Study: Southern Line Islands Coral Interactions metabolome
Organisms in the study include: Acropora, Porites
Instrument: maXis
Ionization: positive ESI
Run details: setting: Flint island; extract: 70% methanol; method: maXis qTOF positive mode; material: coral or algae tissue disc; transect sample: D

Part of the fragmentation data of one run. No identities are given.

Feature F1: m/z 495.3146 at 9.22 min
109.100 (67), 121.102 (73), 135.119 (59), 139.112 (64), 158.959 (68), 176.950 (69), 197.156 (61), 215.074 (64), 270.134 (60), 333.012 (60), 335.297 (59), 335.326 (59), 396.219 (71), 493.302 (100)

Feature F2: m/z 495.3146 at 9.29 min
127.151 (46), 137.115 (48), 137.131 (49), 158.959 (44), 167.078 (64), 187.070 (52), 200.995 (45), 207.136 (46), 220.942 (100), 265.149 (51), 294.176 (50), 335.272 (45), 478.510 (45), 493.280 (50)

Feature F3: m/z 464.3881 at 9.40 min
91.051 (23), 134.100 (33), 148.113 (58), 156.147 (23), 166.124 (49), 176.107 (100), 177.102 (32), 194.119 (85), 204.104 (37), 212.126 (31), 222.112 (70), 223.114 (30), 240.126 (30), 241.131 (26)

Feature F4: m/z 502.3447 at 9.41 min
137.131 (64), 181.096 (58), 207.133 (70), 219.150 (64), 231.099 (81), 241.004 (57), 277.177 (57), 347.181 (70), 415.334 (61), 417.332 (59), 432.281 (65), 452.210 (58), 483.271 (59), 500.388 (100)

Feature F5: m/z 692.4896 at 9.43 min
189.121 (32), 221.131 (31), 226.954 (40), 258.198 (32), 267.126 (33), 360.327 (100), 400.951 (33), 417.349 (33), 438.506 (45), 520.315 (47), 610.471 (38), 632.441 (83), 633.460 (56), 690.507 (36)

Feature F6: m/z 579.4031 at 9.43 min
150.147 (30), 219.813 (33), 226.952 (33), 285.307 (35), 380.868 (37), 400.760 (37), 403.318 (35), 465.241 (71), 467.257 (74), 576.384 (45), 576.883 (56), 577.368 (99), 577.411 (62), 577.425 (100)

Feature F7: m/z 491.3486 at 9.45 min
131.090 (54), 137.058 (69), 159.120 (42), 167.075 (42), 231.108 (47), 323.077 (45), 379.212 (100), 380.209 (60), 401.329 (72), 471.217 (46), 488.815 (51), 489.360 (53), 489.388 (71), 489.426 (53)

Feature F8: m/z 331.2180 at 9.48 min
122.979 (67), 150.977 (86), 151.077 (86), 185.112 (100), 185.135 (94), 192.975 (80), 203.142 (53), 204.187 (80), 223.231 (86), 240.271 (69), 261.135 (86), 276.163 (80), 294.145 (55)

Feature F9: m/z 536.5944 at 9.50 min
101.062 (39), 115.076 (45), 117.090 (49), 125.136 (44), 223.088 (40), 323.281 (47), 445.268 (44), 482.390 (43), 492.551 (61), 493.558 (44), 516.890 (39), 520.591 (100), 534.333 (44), 534.416 (96)

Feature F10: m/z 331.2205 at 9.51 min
109.101 (78), 119.097 (19), 144.092 (59), 164.970 (53), 175.103 (69), 184.113 (50), 199.108 (66), 218.864 (50), 222.082 (79), 240.265 (57), 255.140 (52), 270.978 (33), 278.719 (67), 327.261 (100)

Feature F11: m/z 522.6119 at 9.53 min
135.116 (20), 142.939 (19), 190.127 (18), 191.108 (27), 193.003 (18), 236.161 (22), 250.141 (100), 276.166 (18), 278.133 (20), 280.146 (17), 324.208 (17), 352.323 (22), 519.323 (20), 520.393 (41)

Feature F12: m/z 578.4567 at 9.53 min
129.088 (81), 199.117 (74), 236.174 (84), 248.128 (77), 256.164 (70), 265.914 (71), 293.132 (70), 389.264 (87), 391.356 (72), 448.901 (71), 470.358 (74), 513.462 (100), 575.464 (100), 576.395 (97)

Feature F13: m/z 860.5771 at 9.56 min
96.982 (45), 186.122 (39), 189.143 (42), 226.957 (100), 244.147 (40), 381.344 (77), 488.825 (43), 495.213 (41), 522.545 (43), 535.384 (49), 591.390 (49), 593.399 (46), 729.419 (41), 858.531 (83)

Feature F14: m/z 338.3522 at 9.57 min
97.067 (91), 97.098 (85), 98.103 (73), 100.074 (82), 114.089 (100), 123.121 (89), 126.022 (75), 129.065 (85), 149.129 (69), 195.113 (75), 203.883 (80), 208.105 (78), 243.016 (67), 281.227 (93)

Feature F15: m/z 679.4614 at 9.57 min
193.089 (30), 237.073 (35), 239.093 (53), 240.102 (23), 272.945 (24), 297.096 (23), 313.155 (28), 321.344 (26), 340.355 (23), 353.158 (63), 422.282 (23), 541.485 (24), 676.470 (23), 677.423 (100)

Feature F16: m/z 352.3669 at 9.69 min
95.085 (39), 111.117 (38), 114.131 (36), 119.091 (40), 143.127 (36), 147.075 (39), 162.130 (36), 171.100 (36), 253.106 (42), 282.165 (43), 284.291 (100), 293.160 (38), 295.144 (38), 350.194 (38)

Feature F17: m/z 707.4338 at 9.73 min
157.108 (49), 164.917 (63), 226.949 (100), 279.110 (54), 293.252 (46), 367.201 (47), 403.219 (43), 421.004 (45), 421.220 (43), 452.536 (56), 704.463 (60), 705.445 (58), 705.519 (49), 705.538 (54)

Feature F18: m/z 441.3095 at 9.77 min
107.080 (25), 113.062 (27), 123.128 (31), 139.077 (23), 149.066 (31), 173.100 (23), 215.246 (27), 232.907 (24), 315.149 (24), 372.164 (24), 401.187 (24), 438.497 (84), 439.371 (24), 439.505 (100)

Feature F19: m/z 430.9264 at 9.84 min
158.963 (51), 175.124 (13), 226.951 (100), 249.107 (16), 249.148 (18), 252.875 (16), 276.150 (14), 347.791 (14), 359.211 (21), 387.245 (14), 429.267 (21), 429.331 (21), 429.369 (32), 429.416 (15)

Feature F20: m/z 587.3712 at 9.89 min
164.921 (10), 226.952 (9), 372.359 (7), 375.336 (8), 381.113 (7), 388.672 (7), 407.241 (7), 519.295 (7), 519.365 (100), 520.366 (51), 521.375 (10), 525.388 (7), 569.494 (7), 585.479 (31)

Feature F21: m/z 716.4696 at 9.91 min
183.089 (38), 226.951 (45), 279.085 (55), 421.255 (39), 446.873 (39), 459.387 (38), 466.541 (100), 496.322 (36), 562.406 (42), 659.469 (55), 713.372 (53), 713.412 (52), 713.476 (43), 713.605 (36)

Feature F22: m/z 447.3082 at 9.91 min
111.006 (49), 131.081 (42), 135.081 (53), 143.926 (44), 156.082 (46), 161.057 (43), 221.102 (44), 279.006 (56), 291.163 (51), 335.178 (46), 361.282 (44), 445.272 (64), 445.323 (57), 445.365 (100)

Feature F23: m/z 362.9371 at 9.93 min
90.977 (37), 151.151 (23), 158.963 (100), 165.121 (24), 203.060 (28), 205.142 (26), 226.953 (51), 249.152 (25), 250.164 (25), 360.243 (26), 361.194 (41), 361.232 (68), 361.271 (78), 361.326 (25)

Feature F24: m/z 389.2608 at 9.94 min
99.042 (51), 107.084 (51), 149.035 (51), 161.052 (59), 182.911 (69), 184.887 (100), 213.009 (59), 289.133 (53), 332.272 (63), 342.206 (64), 371.201 (63), 373.224 (55), 387.179 (65), 387.234 (83)

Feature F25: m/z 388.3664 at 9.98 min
123.037 (54), 125.105 (59), 137.061 (52), 201.896 (99), 206.091 (56), 211.843 (54), 233.122 (56), 243.165 (59), 275.162 (57), 277.146 (52), 303.201 (52), 331.162 (60), 331.260 (54), 333.201 (100)

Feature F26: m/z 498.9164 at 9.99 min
90.935 (23), 107.057 (24), 120.964 (23), 123.125 (34), 124.121 (29), 158.963 (38), 180.106 (22), 226.950 (100), 251.128 (23), 295.249 (23), 367.272 (22), 469.275 (22), 496.332 (32), 496.344 (43)

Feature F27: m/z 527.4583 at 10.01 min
109.062 (36), 132.986 (34), 137.021 (37), 150.135 (33), 164.914 (50), 286.313 (33), 306.134 (33), 325.062 (33), 416.287 (33), 457.394 (53), 467.015 (40), 525.302 (46), 525.417 (100), 525.859 (84)

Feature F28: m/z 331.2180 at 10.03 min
91.055 (72), 157.023 (63), 159.098 (74), 175.009 (72), 175.093 (74), 201.054 (90), 223.095 (100), 227.964 (63), 233.126 (63), 245.181 (95), 263.134 (67), 315.195 (61), 318.167 (79), 329.220 (74)

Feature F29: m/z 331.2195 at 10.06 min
132.984 (50), 152.148 (77), 193.086 (50), 201.012 (66), 235.099 (75), 240.287 (59), 248.925 (64), 251.977 (100), 263.101 (52), 285.166 (73), 287.172 (95), 326.877 (48), 329.123 (64), 329.191 (64)

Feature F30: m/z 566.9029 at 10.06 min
108.083 (10), 223.220 (11), 226.951 (100), 228.954 (14), 282.316 (14), 294.941 (21), 321.295 (13), 362.923 (25), 430.936 (12), 450.252 (11), 563.377 (13), 564.380 (14), 565.333 (20), 565.363 (21)

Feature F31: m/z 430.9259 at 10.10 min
123.084 (19), 158.964 (96), 165.088 (24), 187.121 (16), 191.103 (15), 209.221 (18), 219.134 (16), 226.952 (100), 227.956 (27), 243.026 (25), 363.223 (22), 429.218 (16), 429.239 (22), 429.322 (17)

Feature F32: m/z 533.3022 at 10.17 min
142.938 (46), 144.938 (3), 164.920 (100), 166.915 (5), 169.082 (3), 211.093 (3), 239.051 (2), 359.218 (4), 487.369 (3), 495.260 (3), 529.450 (3), 530.459 (14), 531.379 (9), 531.464 (6)

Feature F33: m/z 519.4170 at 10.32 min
164.920 (68), 167.070 (43), 171.100 (45), 207.133 (41), 237.143 (43), 415.374 (46), 432.407 (44), 457.222 (47), 469.754 (56), 516.450 (66), 516.467 (58), 517.332 (79), 517.388 (100), 517.465 (63)

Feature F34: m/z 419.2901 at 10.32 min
109.099 (47), 133.103 (56), 177.092 (46), 206.094 (57), 209.068 (52), 305.169 (48), 317.155 (69), 331.305 (47), 334.273 (54), 401.254 (51), 417.211 (49), 417.226 (58), 417.255 (74), 417.300 (100)

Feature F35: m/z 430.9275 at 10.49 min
111.043 (35), 123.050 (29), 132.984 (29), 137.108 (30), 158.964 (100), 166.104 (29), 221.072 (35), 256.245 (29), 293.129 (33), 297.154 (29), 339.061 (29), 413.207 (30), 415.299 (31), 429.282 (29)

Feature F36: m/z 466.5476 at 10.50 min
137.112 (74), 138.097 (54), 197.078 (56), 214.254 (100), 241.099 (55), 242.283 (91), 243.280 (54), 272.974 (62), 282.326 (57), 295.191 (55), 309.129 (60), 405.242 (62), 464.309 (96), 464.374 (56)

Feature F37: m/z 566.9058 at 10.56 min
133.105 (11), 142.937 (10), 158.964 (35), 215.129 (13), 226.951 (100), 239.138 (13), 267.123 (11), 278.171 (10), 296.327 (11), 510.584 (12), 563.377 (21), 564.379 (32), 564.422 (21), 565.370 (16)

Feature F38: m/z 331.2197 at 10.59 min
95.087 (61), 163.076 (80), 178.073 (86), 183.102 (59), 188.151 (59), 203.102 (96), 221.113 (98), 227.027 (59), 230.190 (61), 230.930 (71), 233.113 (66), 235.187 (100), 244.131 (70), 272.235 (66)

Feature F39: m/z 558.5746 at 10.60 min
177.093 (40), 200.960 (43), 216.926 (67), 226.949 (100), 226.976 (42), 255.122 (43), 406.227 (40), 451.305 (87), 461.267 (43), 487.398 (47), 491.405 (41), 493.386 (88), 555.439 (44), 556.494 (55)

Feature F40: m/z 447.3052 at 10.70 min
111.119 (51), 151.072 (55), 177.013 (42), 221.110 (40), 227.988 (41), 231.208 (45), 237.108 (39), 265.217 (41), 399.310 (45), 405.382 (47), 445.264 (48), 445.272 (47), 445.331 (80), 445.363 (100)

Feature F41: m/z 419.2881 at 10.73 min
137.061 (95), 177.092 (82), 190.091 (100), 215.149 (87), 219.106 (90), 232.230 (73), 251.138 (85), 261.152 (72), 281.134 (72), 291.153 (83), 291.224 (78), 312.997 (73), 359.177 (73), 359.257 (70)

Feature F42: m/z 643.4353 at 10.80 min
142.937 (7), 226.952 (4), 249.147 (3), 276.132 (4), 433.288 (5), 463.305 (5), 575.429 (100), 576.433 (27), 577.442 (10), 640.410 (3), 641.409 (5), 641.446 (4), 641.530 (7), 641.538 (5)

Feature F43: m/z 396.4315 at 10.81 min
140.039 (8), 154.159 (8), 158.153 (17), 172.170 (100), 173.174 (12), 188.982 (8), 200.202 (7), 230.109 (8), 237.105 (8), 242.232 (7), 282.183 (8), 300.270 (8), 337.162 (8), 394.212 (15)

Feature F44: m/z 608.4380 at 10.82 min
189.182 (66), 191.064 (77), 193.133 (82), 207.096 (74), 265.253 (66), 281.301 (77), 283.263 (100), 326.305 (74), 436.253 (71), 518.558 (89), 605.370 (91), 606.365 (71), 606.398 (97), 606.453 (91)

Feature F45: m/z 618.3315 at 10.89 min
263.118 (11), 333.066 (21), 335.060 (11), 521.223 (100), 522.227 (27), 523.223 (36), 524.229 (15), 577.284 (18), 614.536 (12), 615.421 (14), 615.513 (12), 615.549 (16), 616.479 (25), 616.523 (14)

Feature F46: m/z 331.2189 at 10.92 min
111.114 (54), 200.141 (73), 205.110 (100), 212.016 (64), 252.764 (53), 256.117 (54), 259.152 (51), 263.124 (49), 265.181 (68), 273.125 (54), 286.128 (61), 301.026 (81), 315.152 (58), 329.209 (78)

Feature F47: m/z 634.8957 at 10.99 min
139.115 (11), 142.088 (12), 153.053 (12), 158.963 (33), 202.165 (11), 226.952 (100), 228.957 (10), 294.937 (15), 305.097 (10), 477.347 (10), 522.378 (10), 573.495 (11), 631.409 (13), 632.530 (17)

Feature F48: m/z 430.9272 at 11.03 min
90.976 (17), 157.083 (10), 158.963 (89), 180.066 (10), 226.951 (100), 263.227 (10), 298.201 (10), 343.215 (11), 364.178 (10), 373.301 (11), 416.283 (11), 429.224 (24), 429.283 (18), 429.327 (11)

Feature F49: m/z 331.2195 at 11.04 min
125.096 (84), 132.991 (72), 157.083 (80), 175.067 (68), 177.087 (70), 177.106 (66), 216.167 (66), 226.120 (80), 240.266 (76), 249.111 (84), 263.127 (100), 275.116 (74), 311.183 (96), 329.181 (96)

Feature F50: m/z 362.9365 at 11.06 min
158.963 (100), 209.120 (15), 221.157 (15), 223.121 (16), 226.948 (56), 245.146 (17), 261.122 (21), 277.169 (15), 293.173 (15), 334.764 (15), 360.281 (15), 361.152 (19), 361.223 (48), 361.267 (74)

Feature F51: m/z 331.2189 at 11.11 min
123.044 (93), 125.023 (93), 133.099 (80), 162.094 (80), 175.115 (98), 215.124 (75), 223.962 (70), 237.139 (78), 240.301 (75), 252.769 (98), 255.160 (83), 329.232 (100)

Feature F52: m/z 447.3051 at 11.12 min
139.077 (50), 158.965 (43), 193.089 (43), 226.962 (44), 250.105 (43), 253.136 (40), 319.192 (50), 373.213 (40), 377.231 (53), 430.292 (42), 445.244 (95), 445.282 (100), 445.332 (76), 445.369 (90)

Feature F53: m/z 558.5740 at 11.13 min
142.943 (41), 158.965 (100), 163.003 (41), 226.951 (54), 249.152 (42), 263.080 (54), 291.212 (39), 327.127 (43), 342.023 (45), 402.261 (40), 471.345 (45), 555.391 (50), 555.466 (57), 556.482 (59)

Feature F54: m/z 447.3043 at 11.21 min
123.044 (30), 147.039 (32), 179.106 (31), 188.983 (40), 203.071 (41), 273.109 (34), 319.183 (30), 347.236 (30), 362.191 (29), 362.266 (31), 389.200 (34), 445.279 (84), 445.352 (42), 445.360 (100)

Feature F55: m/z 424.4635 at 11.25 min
93.075 (100), 95.091 (74), 116.059 (86), 123.039 (74), 153.034 (76), 165.088 (100), 172.170 (71), 179.090 (67), 257.265 (83), 312.329 (63), 323.146 (64), 323.189 (70), 355.184 (63), 421.253 (63)

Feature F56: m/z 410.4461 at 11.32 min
137.126 (43), 140.137 (40), 142.972 (47), 158.151 (84), 186.183 (100), 223.086 (42), 236.134 (46), 237.114 (42), 249.104 (47), 280.120 (48), 296.156 (49), 305.177 (46), 323.156 (53), 408.287 (42)

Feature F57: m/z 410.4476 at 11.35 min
109.078 (45), 123.081 (45), 123.119 (40), 158.151 (100), 181.082 (49), 186.187 (86), 235.129 (52), 239.130 (45), 253.100 (53), 297.164 (63), 301.147 (37), 351.196 (49), 379.184 (43), 393.435 (42)

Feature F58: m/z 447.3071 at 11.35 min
151.033 (35), 158.968 (37), 163.107 (38), 217.045 (40), 277.140 (41), 311.043 (36), 317.180 (42), 386.079 (38), 400.234 (35), 445.256 (47), 445.262 (100), 445.282 (75), 445.293 (66), 445.361 (39)

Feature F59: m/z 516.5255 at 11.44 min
123.113 (58), 158.965 (92), 176.951 (61), 223.100 (60), 239.149 (60), 247.097 (66), 289.080 (56), 332.147 (59), 447.273 (82), 457.259 (61), 458.379 (58), 463.743 (60), 513.273 (100), 513.432 (69)

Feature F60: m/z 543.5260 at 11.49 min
107.084 (70), 123.041 (47), 137.132 (77), 193.080 (47), 195.098 (45), 243.124 (62), 285.074 (47), 393.208 (61), 475.161 (58), 485.357 (53), 541.344 (49), 541.399 (60), 541.431 (47), 541.494 (100)

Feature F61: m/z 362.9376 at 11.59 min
90.976 (28), 158.965 (83), 159.974 (21), 191.077 (25), 226.950 (71), 247.181 (29), 261.189 (19), 267.141 (20), 291.226 (22), 315.052 (23), 344.184 (23), 361.189 (35), 361.229 (71), 361.270 (100)

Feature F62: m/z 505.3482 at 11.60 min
133.088 (43), 217.082 (46), 226.957 (50), 243.294 (44), 334.171 (47), 370.961 (42), 404.245 (50), 433.305 (43), 490.366 (44), 502.410 (61), 503.277 (59), 503.310 (100), 503.370 (45), 503.419 (100)

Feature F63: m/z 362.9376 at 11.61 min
68.930 (20), 115.082 (21), 158.964 (100), 160.969 (20), 180.986 (21), 226.954 (58), 231.210 (24), 247.093 (19), 303.149 (33), 326.767 (20), 361.113 (18), 361.192 (44), 361.227 (48), 361.270 (44)

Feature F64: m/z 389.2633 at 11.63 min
107.078 (38), 132.986 (40), 151.149 (42), 175.035 (38), 184.043 (46), 188.983 (40), 203.109 (44), 266.149 (46), 287.126 (46), 313.171 (41), 337.693 (41), 373.232 (41), 387.194 (72), 387.239 (100)

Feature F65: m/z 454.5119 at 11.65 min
96.003 (29), 169.049 (26), 212.239 (30), 226.251 (70), 227.254 (45), 230.247 (33), 239.855 (29), 240.267 (31), 252.966 (31), 254.281 (100), 258.281 (57), 436.486 (92), 437.489 (28), 438.478 (30)

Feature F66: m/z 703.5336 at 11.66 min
158.964 (8), 226.950 (100), 227.957 (12), 294.937 (11), 362.923 (38), 375.722 (7), 430.915 (12), 551.330 (11), 607.380 (9), 663.455 (10), 700.568 (10), 701.415 (20), 701.504 (9), 701.606 (13)

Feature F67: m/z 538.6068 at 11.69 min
55.926 (25), 204.064 (23), 208.138 (24), 254.281 (87), 267.267 (26), 270.315 (25), 282.309 (38), 284.293 (26), 493.543 (23), 495.529 (23), 520.575 (23), 520.614 (29), 536.325 (28), 536.571 (100)

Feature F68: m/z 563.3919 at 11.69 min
111.080 (9), 158.962 (30), 160.929 (9), 181.083 (10), 226.949 (100), 240.270 (9), 262.236 (14), 267.134 (11), 281.095 (10), 285.306 (9), 430.263 (9), 474.430 (9), 561.315 (15), 561.359 (22)

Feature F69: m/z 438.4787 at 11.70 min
121.066 (71), 123.041 (82), 165.084 (73), 196.064 (69), 211.075 (69), 242.248 (100), 286.305 (87), 298.038 (77), 301.222 (71), 303.135 (69), 320.228 (73), 326.149 (81), 352.292 (79), 371.178 (89)

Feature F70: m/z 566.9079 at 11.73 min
158.965 (32), 226.952 (100), 282.311 (12), 282.334 (9), 286.315 (8), 310.731 (8), 354.178 (8), 354.389 (8), 563.371 (23), 564.374 (19), 564.610 (13), 565.318 (10), 565.362 (9), 565.393 (9)

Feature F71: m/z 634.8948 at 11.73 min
137.064 (10), 137.108 (9), 158.962 (21), 226.953 (100), 227.951 (9), 228.958 (10), 294.934 (10), 362.927 (21), 470.774 (9), 504.305 (9), 520.279 (9), 571.495 (10), 631.491 (19), 632.506 (17)

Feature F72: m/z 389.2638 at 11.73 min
127.115 (75), 149.017 (84), 153.100 (79), 163.107 (72), 185.068 (75), 207.108 (80), 215.129 (80), 235.136 (74), 258.176 (69), 303.154 (72), 317.205 (72), 345.240 (67), 353.176 (79), 387.240 (100)

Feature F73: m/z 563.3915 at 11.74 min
158.964 (20), 159.970 (11), 193.088 (11), 197.081 (16), 226.950 (100), 282.313 (32), 308.165 (16), 391.314 (15), 401.901 (11), 560.503 (14), 561.327 (15), 561.379 (21), 561.439 (12), 561.867 (12)

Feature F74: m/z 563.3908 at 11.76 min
131.075 (11), 158.964 (42), 226.951 (100), 279.156 (13), 285.298 (10), 364.270 (10), 501.453 (11), 510.566 (13), 520.589 (13), 561.342 (10), 561.398 (14), 561.431 (12), 561.466 (18), 561.533 (14)

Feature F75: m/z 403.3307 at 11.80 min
155.111 (100), 163.117 (64), 171.089 (66), 191.105 (73), 225.097 (75), 226.943 (80), 237.120 (68), 253.154 (90), 255.163 (98), 267.116 (70), 269.967 (81), 331.195 (68), 344.167 (73), 347.196 (80)

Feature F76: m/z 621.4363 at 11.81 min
158.967 (55), 181.085 (50), 223.099 (49), 226.952 (69), 307.999 (53), 360.223 (56), 371.100 (52), 380.254 (57), 439.071 (50), 524.849 (53), 554.366 (55), 590.389 (52), 619.358 (68), 619.487 (100)

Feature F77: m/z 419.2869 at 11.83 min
155.066 (46), 203.142 (49), 217.207 (52), 222.124 (57), 279.160 (52), 281.174 (47), 293.129 (54), 304.201 (56), 359.251 (100), 363.244 (45), 383.233 (49), 417.266 (61), 417.320 (52), 417.396 (55)

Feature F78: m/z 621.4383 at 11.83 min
122.991 (38), 125.136 (34), 226.953 (91), 242.037 (37), 265.152 (33), 279.162 (33), 340.382 (32), 396.139 (34), 484.049 (34), 520.580 (42), 618.437 (33), 619.364 (69), 619.405 (100), 619.924 (35)

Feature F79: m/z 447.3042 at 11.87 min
107.965 (39), 134.106 (41), 179.124 (43), 180.985 (48), 203.110 (44), 223.100 (39), 333.203 (56), 387.322 (44), 389.288 (54), 432.327 (39), 445.243 (67), 445.279 (64), 445.328 (71), 445.362 (100)

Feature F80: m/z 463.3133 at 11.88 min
123.039 (66), 125.109 (71), 151.092 (66), 152.073 (58), 249.185 (94), 259.168 (66), 319.118 (63), 331.226 (65), 366.238 (63), 373.305 (81), 405.188 (60), 447.202 (59), 461.273 (100), 461.345 (83)

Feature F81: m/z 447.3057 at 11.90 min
107.967 (36), 119.082 (33), 190.094 (30), 226.952 (39), 237.118 (38), 275.175 (34), 329.191 (31), 349.118 (33), 357.277 (31), 359.249 (40), 387.222 (32), 445.239 (37), 445.284 (55), 445.325 (100)

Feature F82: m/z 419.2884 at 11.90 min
126.067 (40), 137.094 (41), 155.074 (39), 181.122 (42), 217.151 (37), 224.089 (37), 237.145 (37), 283.009 (41), 283.156 (39), 331.217 (66), 355.224 (42), 398.242 (43), 417.252 (100), 417.294 (64)

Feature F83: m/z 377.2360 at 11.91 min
123.077 (36), 164.008 (40), 165.054 (41), 165.085 (39), 193.082 (75), 235.132 (57), 273.178 (44), 290.189 (40), 317.138 (71), 319.150 (53), 321.209 (38), 361.244 (44), 375.183 (43), 375.241 (100)

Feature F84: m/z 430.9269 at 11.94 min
158.962 (77), 205.120 (7), 207.144 (8), 226.950 (100), 227.955 (9), 291.131 (8), 304.995 (8), 361.148 (8), 361.223 (9), 373.191 (12), 428.253 (8), 429.256 (14), 429.293 (19), 429.330 (20)

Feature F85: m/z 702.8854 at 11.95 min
136.100 (23), 226.953 (84), 250.131 (20), 302.214 (19), 362.926 (81), 363.927 (23), 430.912 (100), 431.911 (27), 498.901 (34), 587.518 (20), 699.448 (23), 699.465 (26), 699.623 (21), 699.984 (19)

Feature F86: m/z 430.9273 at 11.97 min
90.979 (14), 102.091 (14), 123.121 (15), 137.063 (15), 158.963 (100), 160.968 (14), 164.998 (17), 193.052 (14), 225.049 (16), 226.949 (23), 291.210 (14), 311.218 (14), 373.192 (33), 375.210 (19)

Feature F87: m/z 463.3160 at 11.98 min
177.090 (57), 219.105 (32), 220.135 (33), 236.097 (32), 357.203 (49), 371.238 (33), 389.244 (37), 393.228 (51), 395.192 (32), 403.213 (37), 444.341 (32), 461.260 (76), 461.307 (100), 461.356 (65)

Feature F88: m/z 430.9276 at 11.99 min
90.978 (30), 151.139 (18), 158.963 (100), 169.054 (17), 177.125 (24), 189.047 (17), 193.080 (19), 226.948 (43), 265.178 (23), 293.163 (17), 319.191 (30), 345.280 (17), 362.258 (19), 429.255 (36)

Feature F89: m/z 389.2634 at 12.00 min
123.083 (44), 149.023 (78), 188.980 (92), 189.009 (45), 191.832 (44), 216.044 (49), 239.024 (46), 244.897 (45), 253.135 (79), 275.162 (45), 287.142 (47), 299.119 (43), 387.232 (100), 387.286 (52)

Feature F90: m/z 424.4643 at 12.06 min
97.104 (11), 154.158 (17), 169.126 (11), 172.169 (100), 173.176 (31), 186.187 (41), 197.119 (12), 200.198 (18), 221.116 (11), 228.231 (17), 229.233 (17), 256.263 (13), 305.172 (12), 309.173 (11)

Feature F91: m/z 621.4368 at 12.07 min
138.062 (42), 158.963 (100), 216.917 (67), 282.312 (41), 351.195 (43), 366.904 (44), 376.324 (40), 397.224 (43), 454.267 (41), 479.273 (53), 584.358 (43), 618.586 (45), 619.231 (42), 619.380 (92)
